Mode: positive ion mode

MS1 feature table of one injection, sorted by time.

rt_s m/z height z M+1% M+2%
896 144.982 3.0e1 - - -
896 467.273 1.6e1 - - -
896 449.275 1.3e1 - - -
896 113.515 1.2e1 - - -
896 630.592 1.2e1 - - -
897 492.444 1.5e1 - - -
897 568.579 1.1e1 - - -
897 524.519 2.1e1 - - -
897 564.546 1.4e1 - - -
897 399.295 4.1e0 - - -
898 592.589 1.7e1 - - -
898 702.688 9.7e0 - - -
898 686.520 6.1e0 - - -
898 153.963 4.1e0 - - -
898 110.018 2.0e1 - - -
898 532.488 1.4e1 - - -
898 178.992 1.1e1 - - -
898 112.128 6.0e0 - - -
899 512.519 1.3e1 - - -
899 258.922 1.0e1 - - -
899 111.910 9.8e0 - - -
899 506.478 1.7e1 - - -
899 156.997 1.5e1 - - -
899 670.625 1.1e1 - - -
900 541.197 3.3e1 - - -
900 608.621 2.0e1 - - -
900 103.956 7.1e0 - - -
900 538.525 2.3e1 - - -
900 158.972 1.6e1 - - -
901 618.596 1.9e1 - - -
901 662.649 1.8e1 - - -
901 101.968 1.2e1 - - -
901 511.510 1.2e1 - - -
901 215.892 9.1e0 - - -
901 125.967 8.1e0 - - -
901 594.597 1.9e1 - - -
901 504.462 1.2e1 - - -
901 113.522 1.2e1 - - -
901 637.632 1.1e1 - - -
901 640.668 9.1e0 - - -
902 241.887 2.7e1 - - -
902 639.141 2.5e1 - - -
902 588.551 1.5e1 - - -
902 138.977 2.3e1 - - -
902 481.460 9.1e0 - - -
903 538.529 1.7e1 - - -
903 124.964 9.1e0 - - -
903 539.191 2.6e1 - - -
903 536.525 2.2e1 - - -
904 478.427 1.6e1 - - -
904 664.680 1.4e1 - - -
904 271.099 1.2e1 - - -
904 271.244 7.1e0 - - -
904 112.716 7.1e0 - - -
904 244.893 2.0e1 - - -
905 185.987 1.1e1 - - -
905 539.536 7.1e0 - - -
905 541.537 6.1e0 - - -
905 256.917 2.6e1 - - -
905 113.966 2.5e1 - - -
905 650.673 2.3e1 - - -
905 580.576 2.1e1 - - -
905 512.512 1.5e1 - - -
905 560.535 1.3e1 - - -
906 453.788 3.6e1 - - -
906 540.560 1.9e1 - - -
906 146.979 2.3e1 - - -
906 536.536 2.1e1 - - -
906 634.626 1.9e1 - - -
906 756.547 1.5e1 1 50 -
906 113.523 1.0e1 - - -
906 111.330 8.1e0 - - -
906 698.608 4.8e0 - - -
907 183.957 1.2e1 - - -
907 215.891 1.2e1 - - -
907 102.509 1.2e1 - - -
907 136.025 8.1e0 - - -
907 313.271 3.8e1 - - -
907 568.581 2.3e1 - - -
907 170.099 1.0e1 - - -
907 111.803 7.5e0 - - -
908 554.572 2.5e1 - - -
908 156.989 2.4e1 - - -
908 600.556 1.1e1 - - -
908 707.487 8.1e0 - - -
908 178.997 8.1e0 - - -
908 596.612 2.1e1 - - -
908 113.517 1.8e1 - - -
908 579.562 1.2e1 - - -
908 543.212 9.7e0 - - -
908 127.970 7.4e0 - - -
909 562.540 2.0e1 - - -
909 660.640 1.4e1 - - -
909 109.519 1.2e1 - - -
909 273.166 9.1e0 - - -
909 641.114 8.1e0 - - -
910 167.988 1.6e1 - - -
910 101.967 1.3e1 - - -
910 128.959 6.1e0 - - -
910 576.547 2.5e1 - - -
910 622.629 2.0e1 - - -
910 637.291 1.8e1 - - -
910 466.440 1.3e1 - - -
911 165.993 3.8e1 - - -
911 313.906 2.7e1 - - -
911 102.128 1.8e1 - - -
911 566.562 2.8e1 - - -
911 620.608 2.6e1 - - -
911 538.551 2.6e1 - - -
911 564.549 2.4e1 - - -
912 590.563 2.4e1 - - -
912 447.244 1.8e1 - - -
912 520.487 1.6e1 - - -
912 624.626 1.4e1 - - -
912 507.270 3.4e1 - - -
912 522.510 3.0e1 - - -
912 110.021 2.9e1 - - -
912 114.016 2.8e1 - - -
912 562.527 2.4e1 - - -
912 103.960 1.9e1 - - -
912 188.980 1.1e1 - - -
913 138.982 2.9e1 - - -
913 510.499 2.8e1 - - -
913 508.488 2.7e1 - - -
913 256.916 2.6e1 - - -
913 568.581 2.5e1 - - -
913 185.990 1.5e1 - - -
913 644.616 1.5e1 - - -
913 553.557 1.2e1 - - -
913 533.503 1.0e1 - - -
913 100.960 2.4e1 - - -
913 560.528 2.0e1 - - -
914 512.513 2.1e1 - - -
914 207.022 1.2e1 - - -
914 105.957 9.9e0 - - -
914 285.917 9.1e0 - - -
914 112.860 9.1e0 - - -
914 178.989 8.1e0 - - -
914 117.961 2.1e1 - - -
914 506.472 1.6e1 - - -
914 928.257 1.1e1 - - -
915 313.278 3.4e1 - - -
915 536.511 3.3e1 - - -
915 688.666 1.7e1 - - -
915 591.548 1.4e1 - - -
915 369.302 9.1e0 - - -
915 637.308 7.1e0 - - -
915 622.619 2.7e1 - - -
916 338.341 3.2e1 - - -
916 146.984 2.7e1 - - -
916 606.604 2.3e1 - - -
916 494.803 2.2e1 - - -
916 138.978 2.2e1 - - -
916 286.906 2.2e1 - - -
916 605.559 1.5e1 - - -
916 284.914 4.4e1 - - -
916 594.596 2.6e1 - - -
916 102.510 1.2e1 - - -
916 451.798 1.1e1 - - -
917 165.992 4.1e1 - - -
917 534.508 2.2e1 - - -
917 632.607 2.2e1 - - -
917 646.623 1.8e1 - - -
917 518.480 1.4e1 - - -
917 247.874 1.3e1 - - -
917 530.479 1.0e1 - - -
917 111.642 9.1e0 - - -
917 167.987 1.7e1 - - -
917 124.969 9.1e0 - - -
918 524.517 2.9e1 - - -
918 642.609 1.3e1 - - -
918 453.789 3.4e1 - - -
918 597.637 1.1e1 - - -
919 256.922 2.1e1 - - -
919 648.639 1.9e1 - - -
919 103.955 1.4e1 - - -
919 111.410 7.1e0 - - -
919 113.966 1.9e1 - - -
919 112.086 1.7e1 - - -
919 676.662 1.6e1 - - -
919 111.918 9.1e0 - - -
920 536.521 3.3e1 - - -
920 552.545 3.1e1 - - -
920 539.188 1.1e1 - - -
920 566.563 2.6e1 - - -
920 158.969 2.1e1 - - -
920 154.968 1.5e1 - - -
921 564.561 3.2e1 - - -
921 604.596 2.1e1 - - -
921 603.560 1.3e1 - - -
921 504.463 1.1e1 - - -
921 624.640 2.0e1 - - -
922 578.571 3.5e1 - - -
922 538.538 3.1e1 - - -
922 146.980 2.7e1 - - -
922 182.190 1.6e1 - - -
922 616.607 1.6e1 - - -
922 672.644 1.5e1 - - -
922 102.506 1.5e1 - - -
922 554.556 2.9e1 - - -
922 594.599 2.7e1 - - -
922 494.473 1.9e1 - - -
922 103.961 1.6e1 - - -
922 156.993 1.6e1 - - -
922 593.597 1.5e1 - - -
922 535.504 1.5e1 - - -
922 746.612 1.0e1 - - -
923 592.582 2.7e1 - - -
923 110.019 2.6e1 - - -
923 605.576 1.6e1 - - -
923 508.256 1.1e1 - - -
923 500.517 7.1e0 - - -
923 622.624 3.1e1 - - -
923 540.544 2.1e1 - - -
923 484.483 1.7e1 - - -
923 617.565 1.3e1 - - -
923 670.622 1.3e1 - - -
923 628.590 1.0e1 - - -
924 560.505 2.3e1 - - -
924 496.489 2.1e1 - - -
924 505.249 1.4e1 - - -
924 468.444 1.0e1 - - -
924 111.281 9.9e0 - - -
924 548.509 3.6e1 - - -
924 553.554 1.8e1 - - -
924 628.574 1.3e1 - - -
925 548.520 3.2e1 - - -
925 102.125 2.0e1 - - -
925 656.596 1.1e1 - - -
925 585.508 8.1e0 - - -
925 149.935 7.1e0 - - -
925 562.536 3.2e1 - - -
925 574.531 2.3e1 - - -
925 513.513 1.2e1 - - -
925 207.024 9.2e0 - - -
925 583.602 9.1e0 - - -
925 705.692 8.7e0 - - -
925 112.093 8.2e0 - - -
926 566.571 4.2e1 - - -
926 550.539 3.4e1 - - -
926 313.271 2.4e1 - - -
926 520.485 2.3e1 - - -
926 606.588 3.1e1 - - -
926 618.592 3.0e1 - - -
926 634.625 2.8e1 - - -
926 526.533 2.5e1 - - -
926 595.600 2.0e1 - - -
926 927.241 1.8e1 - - -
926 450.402 7.1e0 - - -
927 650.654 2.6e1 - - -
927 694.651 1.8e1 - - -
927 688.691 1.3e1 - - -
927 512.518 2.6e1 - - -
927 666.689 1.4e1 - - -
927 585.508 8.1e0 - - -
927 109.522 7.1e0 - - -
927 111.683 6.6e0 - - -
928 103.959 2.0e1 - - -
928 111.978 8.5e0 - - -
928 620.616 2.9e1 - - -
928 522.508 2.8e1 - - -
928 594.592 2.6e1 - - -
928 496.482 2.3e1 - - -
928 117.963 1.7e1 - - -
928 113.967 1.7e1 - - -
928 137.966 1.1e1 - - -
929 284.915 4.3e1 - - -
929 580.577 3.4e1 1 48 -
929 553.537 1.5e1 - - -
929 102.098 9.1e0 - - -
929 606.602 3.7e1 - - -
929 579.568 2.1e1 - - -
929 597.602 1.1e1 - - -
929 573.519 1.1e1 - - -
929 188.971 8.1e0 - - -
930 652.661 1.9e1 - - -
930 612.552 1.7e1 - - -
930 649.661 1.2e1 - - -
930 671.622 1.2e1 - - -
930 730.743 9.1e0 - - -
931 286.905 2.7e1 - - -
931 506.465 1.8e1 - - -
931 628.565 1.1e1 - - -
931 138.979 2.3e1 - - -
931 662.672 2.1e1 - - -
931 523.495 1.5e1 - - -
931 492.460 1.2e1 - - -
931 112.083 1.1e1 - - -
932 622.632 3.1e1 - - -
932 606.588 2.9e1 - - -
932 520.485 2.0e1 - - -
932 443.329 1.3e1 - - -
932 540.548 4.1e1 - - -
932 519.479 9.1e0 - - -
933 524.521 2.9e1 - - -
933 140.962 1.4e1 - - -
933 527.551 1.2e1 - - -
933 536.522 3.6e1 - - -
933 604.587 3.5e1 - - -
933 568.568 3.0e1 - - -
933 534.497 2.5e1 - - -
933 648.619 2.1e1 - - -
933 672.621 1.7e1 - - -
933 611.660 1.4e1 - - -
933 112.964 1.0e1 - - -
933 172.992 8.1e0 - - -
934 577.558 1.7e1 - - -
934 245.880 3.9e1 - - -
934 682.629 1.2e1 - - -
934 516.458 7.1e0 - - -
935 594.589 3.8e1 - - -
935 574.534 3.0e1 - - -
935 508.484 2.7e1 - - -
935 482.471 1.8e1 - - -
935 716.195 1.2e1 - - -
935 470.472 9.1e0 - - -
935 550.538 4.4e1 - - -
935 576.549 3.7e1 - - -
935 554.564 3.6e1 1 44 -
935 618.596 2.5e1 - - -
935 453.793 2.3e1 - - -
935 539.537 2.2e1 - - -
935 110.018 1.6e1 - - -
935 679.678 1.2e1 - - -
935 521.492 1.1e1 - - -
936 624.646 2.6e1 - - -
936 506.468 1.9e1 - - -
936 658.623 1.6e1 - - -
936 183.969 1.6e1 - - -
936 726.669 8.1e0 - - -
936 284.910 4.1e1 - - -
936 562.534 3.3e1 - - -
936 646.614 2.4e1 - - -
936 105.957 7.1e0 - - -
937 620.624 3.4e1 - - -
937 595.609 2.8e1 - - -
937 572.514 2.2e1 - - -
937 631.594 2.0e1 - - -
937 604.584 3.0e1 - - -
937 650.664 2.8e1 - - -
937 539.523 2.1e1 - - -
937 686.656 1.9e1 - - -
937 654.604 1.4e1 - - -
937 117.962 1.3e1 - - -
938 142.990 2.7e1 - - -
938 496.495 2.1e1 - - -
938 495.469 1.1e1 - - -
938 636.631 3.8e1 - - -
938 605.567 3.1e1 - - -
938 453.779 2.3e1 - - -
938 586.539 2.0e1 - - -
939 602.570 2.7e1 - - -
939 591.568 2.4e1 - - -
939 549.521 2.3e1 - - -
939 569.590 2.3e1 - - -
939 157.082 1.3e1 - - -
939 606.588 3.8e1 - - -
939 593.580 2.6e1 - - -
939 556.583 1.7e1 - - -
939 561.520 1.7e1 - - -
939 136.026 1.2e1 - - -
939 681.637 8.1e0 - - -
940 577.549 2.3e1 - - -
940 551.545 2.3e1 - - -
940 623.626 1.6e1 - - -
940 633.604 1.6e1 - - -
940 273.171 1.5e1 - - -
940 429.411 1.3e1 - - -
940 521.499 1.0e1 - - -
941 650.648 2.9e1 - - -
941 101.505 2.2e1 - - -
941 109.517 1.0e1 - - -
941 483.462 9.1e0 - - -
941 124.088 7.1e0 - - -
941 288.903 7.1e0 - - -
941 111.897 6.2e0 - - -
941 608.614 4.2e1 - - -
941 634.618 3.3e1 - - -
941 682.662 1.3e1 - - -
942 534.489 3.6e1 - - -
942 715.199 2.5e1 - - -
942 542.561 2.4e1 - - -
942 658.626 2.4e1 - - -
942 587.529 1.9e1 - - -
942 528.535 1.8e1 - - -
942 680.659 1.0e1 - - -
942 540.553 3.8e1 - - -
942 524.516 3.0e1 - - -
942 546.493 2.5e1 - - -
942 567.558 2.2e1 - - -
942 114.019 1.6e1 - - -
942 494.821 1.4e1 - - -
942 532.464 1.4e1 - - -
943 648.641 3.5e1 - - -
943 638.658 2.9e1 - - -
943 496.481 2.2e1 - - -
943 100.960 1.6e1 - - -
943 110.018 1.4e1 - - -
943 628.595 1.3e1 - - -
943 245.882 3.2e1 - - -
